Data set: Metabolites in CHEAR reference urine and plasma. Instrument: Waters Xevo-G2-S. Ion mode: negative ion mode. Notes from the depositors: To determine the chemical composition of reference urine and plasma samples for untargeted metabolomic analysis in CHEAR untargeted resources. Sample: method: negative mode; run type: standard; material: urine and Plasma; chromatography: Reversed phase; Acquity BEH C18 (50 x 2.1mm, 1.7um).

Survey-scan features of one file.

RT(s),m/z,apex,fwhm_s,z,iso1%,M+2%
124,302.989,7.4e3,11,-,-,-
124,317.046,6.8e3,6,-,-,-
124,407.001,6.3e3,21,-,-,-
124,304.983,6.2e3,13,-,-,-
124,359.981,5.5e3,5,-,-,-
124,318.978,5.3e3,13,-,-,-
124,405.012,4.9e3,8,-,-,-
124,483.006,4.8e3,21,-,-,-
124,485.014,4.8e3,16,-,-,-
124,349.013,4.6e3,6,-,-,-
124,719.007,4.5e3,14,-,-,-
124,651.015,4.5e3,43,-,-,-
124,631.015,4.3e3,13,-,-,-
124,667.008,4.2e3,7,-,-,-
124,627.014,4.2e3,8,-,-,-
124,534.995,3.9e3,9,-,-,-
124,212.996,3.9e3,19,-,-,-
125,147.030,1.2e5,6,1,6,-
125,129.019,6.4e4,7,1,6,-
125,303.052,1.9e4,3,-,-,-
125,334.993,7.8e3,25,-,-,-
125,354.993,6.9e3,11,-,-,-
125,360.987,6.9e3,21,-,-,-
125,341.008,6.7e3,12,-,-,-
125,378.998,6.2e3,7,-,-,-
125,286.987,5.6e3,14,-,-,-
125,436.997,5.6e3,19,-,-,-
125,645.020,5.4e3,9,-,-,-
125,369.002,5.2e3,13,-,-,-
125,539.006,5.0e3,8,-,-,-
125,472.992,4.8e3,16,-,-,-
125,428.991,4.5e3,13,-,-,-
125,312.996,4.5e3,7,-,-,-
125,581.002,4.5e3,13,-,-,-
125,503.019,4.4e3,16,-,-,-
125,523.006,4.4e3,10,-,-,-
125,663.027,4.3e3,9,-,-,-
125,478.992,4.3e3,20,-,-,-
125,531.023,4.2e3,6,-,-,-
125,641.038,4.0e3,11,-,-,-
125,194.989,4.0e3,21,-,-,-
125,739.015,3.9e3,16,-,-,-
126,308.998,8.2e3,16,-,-,-
126,373.006,6.5e3,6,-,-,-
126,316.990,6.2e3,9,-,-,-
126,415.006,5.8e3,8,-,-,-
126,501.017,5.4e3,10,-,-,-
126,659.020,4.6e3,10,-,-,-
126,603.012,4.4e3,9,-,-,-
126,661.011,4.4e3,10,-,-,-
126,545.020,4.3e3,8,-,-,-
126,394.991,4.2e3,10,-,-,-
126,475.001,4.0e3,8,-,-,-
126,829.043,4.0e3,18,-,-,-
126,675.024,4.0e3,15,-,-,-
127,307.002,7.6e3,16,-,-,-
127,437.007,7.2e3,17,-,-,-
127,236.986,7.0e3,10,-,-,-
127,453.006,7.0e3,24,-,-,-
127,467.006,6.2e3,6,-,-,-
127,288.992,5.9e3,29,-,-,-
127,354.986,5.7e3,22,-,-,-
127,382.992,5.4e3,19,-,-,-
127,563.012,4.7e3,16,-,-,-
127,336.985,4.7e3,11,-,-,-
127,697.011,3.9e3,36,-,-,-
127,657.010,3.9e3,21,-,-,-
128,413.008,7.0e3,21,-,-,-
128,338.990,6.5e3,13,-,-,-
128,300.989,6.4e3,6,-,-,-
128,439.010,6.3e3,13,-,-,-
128,252.990,6.1e3,14,-,-,-
128,383.008,5.6e3,21,-,-,-
128,396.992,5.5e3,18,-,-,-
128,536.999,5.5e3,17,-,-,-
128,240.987,5.2e3,25,-,-,-
128,310.994,5.2e3,11,-,-,-
128,442.993,4.9e3,19,-,-,-
128,691.019,4.2e3,19,-,-,-
128,452.987,4.2e3,14,-,-,-
129,314.994,7.8e3,8,-,-,-
129,342.999,5.2e3,10,-,-,-
129,431.018,4.9e3,24,-,-,-
129,317.009,4.4e3,18,-,-,-
129,278.979,4.0e3,13,-,-,-
129,493.019,3.9e3,10,-,-,-
129,609.028,3.8e3,16,-,-,-
130,324.993,6.6e3,10,-,-,-
130,329.000,5.9e3,10,-,-,-
130,281.004,5.9e3,12,-,-,-
130,384.995,5.8e3,16,-,-,-
130,348.992,5.7e3,9,-,-,-
130,457.013,5.2e3,26,-,-,-
130,441.004,5.2e3,11,-,-,-
130,376.992,4.9e3,14,-,-,-
130,363.000,4.9e3,30,-,-,-
130,430.992,4.8e3,13,-,-,-
130,511.010,4.6e3,21,-,-,-
130,487.019,4.4e3,42,-,-,-
130,387.013,4.1e3,11,-,-,-
